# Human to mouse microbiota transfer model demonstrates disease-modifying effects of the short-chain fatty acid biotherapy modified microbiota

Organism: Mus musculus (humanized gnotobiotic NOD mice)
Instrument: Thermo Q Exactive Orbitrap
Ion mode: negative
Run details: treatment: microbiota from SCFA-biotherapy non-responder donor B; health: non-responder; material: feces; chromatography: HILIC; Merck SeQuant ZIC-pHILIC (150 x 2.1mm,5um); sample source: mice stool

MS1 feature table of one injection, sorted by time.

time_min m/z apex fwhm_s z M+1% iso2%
16.42 302.1467 3.6e5 14 - - -
16.42 130.5246 3.3e5 13 - - -
16.44 232.1299 6.3e5 16 - - -
16.44 315.1308 5.2e5 30 1 18 -
16.44 245.9383 3.1e5 19 - - -
16.47 260.0343 1.7e6 15 1 10 -
16.47 276.0721 1.5e6 23 - - -
16.47 381.2138 6.4e5 25 - - -
16.47 298.0808 6.1e5 13 - - -
16.47 216.0276 2.7e5 15 - - -
16.48 322.0775 9.9e5 18 1 26 -
16.48 203.9701 7.4e5 18 - - -
16.50 303.9172 8.3e5 17 1 11 11
16.51 90.9712 2.0e6 115 - - -
16.51 327.0830 1.6e6 13 1 18 -
16.51 271.1033 1.5e6 16 - - -
16.51 261.1453 9.4e5 16 1 13 -
16.51 290.0867 2.9e5 28 - - -
16.53 323.1456 1.1e6 22 1 16 -
16.53 131.0348 7.1e5 17 - - -
16.53 277.9383 4.0e5 17 - - -
16.53 355.0881 2.8e5 15 - - -
16.54 270.0730 8.8e5 16 1 16 -
16.54 161.0089 4.5e5 13 - - -
16.54 421.0982 4.4e5 16 1 20 -
16.54 167.0177 2.9e5 17 - - -
16.56 172.9168 1.6e6 74 - - -
16.57 274.1405 8.9e5 14 1 8 -
16.57 202.1195 8.6e5 17 - - -
16.57 251.1398 6.8e5 16 - - -
16.59 295.1296 1.3e6 15 1 17 -
16.59 367.1980 7.3e5 16 1 19 -
16.59 187.0245 6.6e5 13 - - -
16.59 274.1045 5.3e5 18 - - -
16.59 205.0173 3.8e5 16 - - -
16.59 203.0672 3.0e5 17 - - -
16.60 352.0880 3.9e5 33 - - -
16.62 504.1645 3.5e5 44 - - -
16.63 308.0808 3.0e5 16 - - -
16.63 238.8873 2.6e5 85 - - -
16.65 353.0719 2.6e6 31 1 14 -
16.65 182.9310 1.0e6 85 - - -
16.65 469.2031 6.5e5 25 - - -
16.65 489.3023 5.6e5 177 - - -
16.65 389.1667 5.3e5 13 - - -
16.65 254.8616 4.2e5 53 - - -
16.66 452.3314 3.0e5 85 - - -
16.68 316.0784 2.5e5 8 - - -
16.70 713.4727 7.0e5 113 - - -
16.71 280.0125 3.7e5 13 - - -
16.73 115.0035 1.6e6 16 - - -
16.73 451.3281 1.0e6 90 - - -
16.73 156.9388 6.7e5 62 1 17 24
16.73 163.0246 4.6e5 34 - - -
16.73 238.8588 4.4e5 43 - - -
16.74 198.9050 2.1e6 53 - - -
16.74 220.8869 1.5e6 59 - - -
16.74 513.3284 5.8e5 103 - - -
16.74 260.0414 2.4e5 9 - - -
16.76 503.1610 1.8e6 45 - - -
16.76 227.0195 5.7e5 16 - - -
16.76 285.0857 4.2e5 15 - - -
16.76 276.8533 2.6e5 49 - - -
16.77 247.1296 2.6e6 20 1 11 -
16.77 236.8609 1.9e6 44 1 3 -
16.77 138.9413 1.0e6 78 - - -
16.77 193.0351 6.6e5 33 - - -
16.77 229.0462 4.0e5 19 - - -
16.77 204.9130 3.8e5 108 - - -
16.77 161.9522 3.0e5 57 - - -
16.79 273.0614 1.3e6 16 1 14 -
16.79 389.1581 8.3e5 11 - - -
16.79 714.4756 2.8e5 115 - - -
16.80 298.8614 3.8e5 38 - - -
16.82 255.0750 1.5e6 14 1 11 8
16.82 154.9152 1.1e6 50 - - -
16.82 351.0386 7.1e5 31 1 17 -
16.82 216.9155 6.0e5 48 - - -
16.82 230.1255 5.6e5 17 - - -
16.82 200.9030 3.1e5 46 - - -
16.82 336.8184 2.8e5 31 - - -
16.82 299.1238 2.6e5 10 - - -
16.83 194.9966 4.1e5 15 - - -
16.83 677.4956 3.9e5 72 - - -
16.83 97.9837 2.5e5 60 - - -
16.85 239.1013 3.9e5 13 - - -
16.86 118.9575 1.1e6 65 - - -
16.86 345.2139 6.8e5 16 1 19 -
16.86 222.8848 2.4e5 43 - - -
16.88 279.0175 9.3e5 19 - - -
16.88 260.9053 7.6e5 50 - - -
16.88 541.1162 4.8e5 35 - - -
16.89 95.9856 2.7e6 70 - - -
16.89 200.9416 6.2e5 77 - - -
16.89 394.1836 4.8e5 22 - - -
16.89 141.9735 3.8e5 56 - - -
16.89 145.0141 2.9e5 16 - - -
16.89 715.4715 2.8e5 86 - - -
16.91 283.0813 4.6e5 14 - - -
16.91 324.1296 3.1e5 25 - - -
16.92 446.1886 4.3e5 20 - - -
16.94 241.0021 3.6e5 16 - - -
16.94 311.0429 2.6e5 18 - - -
16.95 487.3050 1.6e6 170 1 31 -
16.95 544.1877 4.3e5 34 - - -
16.97 162.9473 8.9e5 66 - - -
16.97 289.1520 8.3e5 14 - - -
16.99 359.1194 5.3e5 54 - - -
16.99 217.0351 4.9e5 17 - - -
16.99 418.1823 2.7e5 16 - - -
17.00 306.1125 7.3e5 15 - - -
17.00 287.0526 4.9e5 20 - - -
17.00 345.0272 3.3e5 16 - - -
17.00 739.4965 2.8e5 103 - - -
17.02 307.0714 2.2e6 16 - - -
17.03 635.2030 5.1e5 53 - - -
17.05 263.1145 1.0e6 21 1 13 -
17.05 542.2935 2.9e5 53 - - -
17.06 455.1884 3.4e5 22 - - -
17.08 277.1401 8.4e5 24 - - -
17.08 233.1139 4.3e5 15 - - -
17.08 397.2085 3.1e5 17 - - -
17.08 488.1649 2.4e5 17 - - -
17.09 450.2087 2.4e6 20 - - -
17.09 393.0584 2.5e5 14 - - -
17.09 189.0038 2.5e5 15 - - -
17.11 355.1027 1.6e6 16 1 16 12
17.12 339.1289 5.0e5 16 - - -
17.15 665.2137 1.7e6 40 - - -
17.15 335.1578 3.5e5 21 - - -
17.15 703.1690 3.0e5 34 - - -
17.17 419.1768 3.9e5 27 1 14 -
17.18 291.1559 1.2e6 15 1 14 -
17.18 388.1832 3.1e5 19 - - -
17.20 666.2170 4.8e5 42 - - -
17.20 191.0195 4.4e5 17 - - -
17.20 515.1246 3.2e5 37 - - -
17.21 322.0775 1.1e6 17 1 16 -
17.21 389.1672 1.0e6 22 - - -
17.21 318.1302 3.7e5 14 1 16 -
17.23 325.1072 5.0e5 15 1 14 -
17.23 797.2554 4.5e5 36 1 36 -
17.23 438.1253 3.4e5 26 - - -
17.24 400.1467 5.4e5 17 1 23 -
17.28 262.9723 2.9e5 13 - - -
17.29 380.0766 3.1e5 15 - - -
17.31 289.0925 2.1e6 25 1 13 3
17.31 239.0558 1.1e6 17 1 14 -
17.32 451.1906 1.4e6 40 1 23 -
17.34 959.3086 3.0e5 30 - - -
17.38 827.2663 8.4e5 31 1 36 14
17.38 289.1400 6.3e5 27 - - -
17.38 423.1980 3.6e5 17 - - -
17.38 323.1455 2.5e5 41 1 19 -
17.41 275.1360 4.8e5 13 1 11 -
17.41 226.0354 4.0e5 15 1 14 -
17.41 297.1201 2.7e5 19 - - -
17.43 420.1551 2.2e6 28 1 19 6
17.43 345.1074 9.5e5 21 - - -
17.43 251.1398 5.5e5 23 - - -
17.43 398.1924 5.5e5 15 - - -
17.43 179.0558 5.4e5 18 - - -
17.43 315.1307 3.6e5 29 1 14 -
17.43 276.1199 3.4e5 18 1 15 -
17.43 419.0636 3.3e5 15 1 17 -
17.43 411.1069 3.1e5 16 1 25 -
17.44 351.0974 4.9e5 18 1 17 -
17.47 329.1334 5.6e5 21 1 18 -
17.49 740.4934 4.3e5 154 1 43 -
17.49 402.1988 4.0e5 23 - - -
17.51 190.0505 6.2e5 18 - - -
17.51 424.1954 3.3e5 21 - - -
17.51 222.9915 2.5e5 18 - - -
17.52 989.3192 5.0e5 28 - - -
17.52 278.0449 3.8e5 13 - - -
17.52 198.0405 3.0e5 23 - - -
17.52 561.2772 2.5e5 20 - - -
17.58 299.1357 9.0e5 19 1 14 -
17.61 275.0885 2.9e5 16 - - -
17.63 188.0198 3.3e5 13 - - -
17.63 351.0382 2.6e5 24 1 15 -
17.64 456.1353 4.8e5 17 1 20 -
17.66 371.2180 5.3e5 649 - - -
17.67 319.1619 1.6e6 15 1 14 3
17.67 225.0854 7.9e5 14 - - -
17.67 241.0593 5.2e5 13 1 10 -
17.67 436.1931 4.8e5 18 1 23 -
17.72 213.0072 6.7e5 18 - - -
17.72 251.0227 3.5e5 14 - - -
17.74 295.0489 8.0e5 18 - - -
17.74 255.0962 2.5e5 17 - - -
17.75 516.1182 2.8e5 18 1 25 51
17.78 283.0932 2.6e5 17 1 13 -
17.81 534.1569 2.6e5 23 1 25 -
17.84 241.0118 1.0e6 13 1 7 -
17.86 377.1674 4.3e5 19 - - -
17.88 389.1672 4.4e5 22 - - -
17.88 476.1873 2.7e5 20 - - -
17.91 379.0924 8.8e5 18 - - -
17.97 178.9654 5.9e5 15 - - -
18.02 152.9862 9.1e5 14 1 5 -
18.02 225.0402 4.6e5 21 1 10 -
18.02 349.1610 3.4e5 40 1 18 -
18.05 380.0762 6.3e5 19 - - -
18.05 379.1716 3.9e5 16 1 17 -
18.12 479.1987 2.3e6 25 1 21 -
18.12 189.0879 9.9e5 15 1 8 -
18.16 225.0072 1.8e6 14 1 6 5
18.17 243.0177 1.2e6 18 1 8 5
18.20 291.0766 2.8e5 15 1 10 -
18.22 381.1080 1.6e6 17 1 15 5
18.22 96.9599 1.1e6 11 - - -
18.22 359.1239 3.1e5 19 - - -
18.23 339.0870 2.8e5 13 1 13 -
18.28 244.1664 2.0e6 30 - - -
18.28 357.1400 2.8e5 22 - - -
18.33 245.1701 2.5e5 30 - - -
18.36 363.0973 3.3e5 13 - - -
18.37 168.9810 9.0e5 13 - - -
18.37 241.0022 7.3e5 18 - - -
18.37 409.2199 3.0e5 17 1 25 19
18.44 253.0021 7.3e5 15 1 9 -
18.44 244.0460 3.9e5 20 - - -
18.45 96.9599 2.4e6 14 - - -
18.45 191.0195 2.2e6 28 1 8 2
18.53 297.0645 4.7e5 18 - - -
18.56 96.9695 5.6e5 13 - - -
18.56 281.0322 3.8e5 27 - - -
18.64 173.0089 9.1e5 17 1 8 -
18.64 129.0192 2.5e5 18 - - -
18.69 268.0460 2.8e5 16 - - -
18.72 279.0177 1.1e6 16 1 10 -
18.72 182.9966 1.0e6 14 1 5 5
18.72 301.0231 3.8e5 14 - - -
18.72 158.9343 3.7e5 33 - - -
18.73 220.9760 4.5e5 23 - - -
18.73 260.0407 3.8e5 15 - - -
18.77 118.9419 1.9e6 25 - - -
18.77 175.0246 6.9e5 13 1 7 -
18.77 88.9879 6.7e5 12 - - -
18.77 216.9090 5.6e5 16 - - -
18.77 98.9557 5.6e5 22 - - -
18.78 285.0282 1.0e6 15 1 8 5
18.78 194.9272 7.8e5 14 - - -
18.78 152.9174 7.0e5 24 - - -
18.78 234.9916 4.0e5 13 - - -
18.78 208.9760 3.3e5 14 1 11 34
18.80 136.9399 4.2e5 24 1 16 16
18.81 264.0180 4.8e5 17 1 8 -
18.83 355.0335 3.1e5 16 1 14 -
18.87 96.9693 4.9e5 7 - - -
18.92 90.9712 1.9e6 42 - - -
18.97 90.9712 2.0e6 4 - - -
18.97 138.9895 3.5e5 9 - - -
18.97 138.9490 2.6e5 4 - - -
19.01 138.9516 2.7e5 6 - - -
19.03 591.3064 2.6e5 14 1 35 -
19.04 96.9696 6.6e5 42 - - -
19.04 160.9528 6.6e5 13 - - -
19.04 139.9696 2.5e5 10 - - -
19.08 349.1611 1.4e6 20 1 19 3
19.09 317.0509 5.5e5 15 1 16 -
19.20 381.1079 1.3e6 18 1 16 6
19.26 210.9916 9.8e5 14 1 6 5
19.36 261.0072 9.0e5 22 - - -
19.42 514.3240 1.2e6 164 1 30 -
19.42 254.0127 9.0e5 20 1 13 -
19.50 317.1463 6.8e5 20 1 14 -
19.61 168.9810 8.8e5 12 1 3 5
19.69 302.0514 9.8e5 11 1 13 3
19.73 197.0090 3.0e5 19 - - -
19.73 397.1029 2.8e5 14 1 19 -
19.75 96.9696 5.2e5 9 - - -
19.84 96.9696 5.2e5 6 - - -
19.88 320.9778 6.0e5 11 1 9 -
19.89 381.1080 3.8e5 14 1 14 -
19.89 227.0195 2.9e5 11 1 12 -
19.99 313.1555 5.3e5 30 - - -
19.99 234.9916 4.2e5 11 1 8 -
20.02 96.9696 5.4e5 17 - - -
20.07 208.9760 3.9e5 12 - - -
20.11 288.0359 6.8e5 10 1 11 -
20.14 451.0218 2.6e5 12 1 17 -
20.25 96.9696 5.1e5 13 - - -
20.35 231.9919 4.5e5 16 1 10 -
20.37 307.1508 5.7e5 39 1 15 -
20.43 443.2254 2.5e5 14 1 26 -
20.51 334.0348 2.7e5 9 1 14 -
20.52 96.9696 5.3e5 23 - - -
20.55 397.1028 9.2e5 14 1 15 6
20.62 338.1719 3.7e5 16 - - -
20.73 197.0089 7.3e5 13 1 9 -
20.76 399.2359 4.8e5 10 1 18 -
20.82 201.1354 3.6e5 15 1 10 -
20.82 409.2198 2.5e5 13 1 22 -
20.84 355.2095 6.4e5 12 1 17 -
20.84 245.0123 5.7e5 11 1 11 5
20.87 344.1822 6.0e5 14 1 21 -
20.90 329.1502 2.7e5 19 1 26 -
20.95 203.1399 7.4e5 13 - - -
20.95 351.2033 5.4e5 11 1 16 -
20.95 429.2465 4.3e5 16 1 24 -
20.96 740.4932 3.3e5 152 - - -
20.98 96.9599 1.2e6 31 - - -
20.99 381.2130 6.3e5 12 1 22 -
21.01 469.2030 3.6e5 16 - - -
21.01 713.4729 3.2e5 143 - - -
21.01 488.3082 2.9e5 153 - - -
21.02 467.2235 4.3e5 13 1 28 -
21.02 489.3023 3.6e5 151 - - -
21.05 222.1165 3.1e5 14 2 26 -
21.07 326.1717 8.9e5 18 1 16 -
21.07 398.1926 6.2e5 14 1 21 -
21.07 427.2303 5.7e5 22 1 20 -
21.08 327.2033 2.3e6 11 1 17 3
21.12 307.1508 3.1e5 20 - - -
21.13 303.1456 3.4e5 20 1 20 -
21.15 416.2032 8.4e5 12 1 23 5
21.15 225.1241 4.0e5 14 1 12 -
21.16 207.1136 3.4e5 14 1 14 -
21.18 255.1347 2.7e5 14 - - -
21.19 229.1190 2.5e5 16 1 11 -
21.30 345.1776 4.3e5 23 1 18 -
21.30 478.2147 2.8e5 13 - - -
21.32 342.1664 1.5e6 13 1 16 -
21.34 432.1979 2.6e6 12 1 22 4
21.34 435.2089 6.8e5 20 1 22 -
21.35 237.1242 5.8e5 24 1 15 -
21.41 244.1664 5.0e5 13 - - -
21.44 131.0824 3.4e5 12 1 7 -
21.49 227.1147 6.1e5 17 1 11 -
21.49 287.1359 5.6e5 16 1 13 7
21.49 257.1253 2.5e5 17 - - -
21.54 339.1298 5.6e5 15 1 14 7
21.55 299.1360 2.8e5 14 1 16 -
21.57 355.0926 2.4e5 16 1 13 -
21.73 134.8945 3.1e5 42 - - -
21.74 116.9284 1.1e6 39 - - -
21.79 194.9056 3.8e5 36 - - -
21.82 270.9587 2.5e5 10 - - -
22.12 183.1249 3.4e5 22 1 10 -
22.17 713.4728 2.5e5 16 - - -
22.19 451.3282 5.4e5 17 1 27 6
22.20 96.9599 7.4e5 88 - - -
22.22 487.3049 9.0e5 19 1 28 33
22.22 96.9696 7.3e5 115 - - -
22.22 203.0885 6.8e5 15 1 17 13
22.22 219.0660 6.7e5 16 1 8 -
22.22 185.0904 4.1e5 14 - - -
22.68 330.9796 2.6e5 13 1 12 -
22.76 270.9586 7.8e5 13 1 7 9
23.43 172.9577 5.4e5 40 - - -
23.46 96.9599 6.3e5 187 - - -
23.46 229.0615 6.3e5 21 1 9 -
23.48 183.1123 4.4e5 20 - - -
23.48 213.0842 3.9e5 22 1 18 -
23.50 131.0824 1.8e6 21 1 6 -
23.51 195.0860 7.6e5 23 - - -
23.53 514.3239 2.9e5 28 - - -
24.06 121.0406 3.2e5 60 - - -
26.02 164.9392 3.1e5 281 - - -
26.05 148.9617 6.3e5 361 - - -
26.50 190.9185 2.9e5 279 - - -
26.55 256.8901 2.8e5 210 - - -
26.60 134.9610 4.8e5 428 - - -
26.81 180.9579 2.5e5 211 - - -
26.91 156.9430 1.4e6 478 1 2 -
26.95 222.9146 4.6e5 213 - - -
27.05 146.9657 1.3e6 8 - - -
27.05 167.9314 8.0e5 6 - - -
27.08 114.0194 2.5e5 10 - - -
27.10 98.0245 5.0e5 12 - - -
27.11 293.1754 2.7e6 11 1 21 3
27.11 96.9695 2.1e6 10 - - -
27.11 98.9666 7.8e5 9 - - -
27.11 236.1049 7.6e5 9 1 13 -
27.13 235.9531 2.1e6 9 - - -
27.13 208.9342 1.4e6 7 - - -
27.13 313.9304 6.7e5 8 1 13 13
27.13 210.9311 6.2e5 7 - - -
27.13 232.9243 4.8e5 7 - - -
27.13 166.9834 4.1e5 12 - - -
27.13 286.9114 4.1e5 7 - - -
27.13 99.0198 3.4e5 10 - - -
27.13 171.1387 3.2e5 9 - - -
27.14 258.9156 1.3e6 7 1 9 7
27.14 334.8961 1.2e6 6 1 18 53
27.14 136.0514 5.7e5 14 - - -
27.14 111.0198 4.1e5 11 - - -
27.14 113.0354 4.1e5 12 - - -
27.14 257.9183 3.1e5 6 - - -
27.14 209.9486 2.9e5 6 - - -
27.14 108.0201 2.8e5 10 - - -
27.14 94.9696 2.6e5 4 - - -
27.14 127.0511 2.4e5 10 - - -
27.16 172.9576 1.9e6 9 - - -
27.16 95.9800 1.7e6 12 - - -
27.16 254.8816 7.0e5 6 - - -
27.16 154.9471 6.6e5 7 - - -
27.16 252.8837 6.4e5 6 - - -
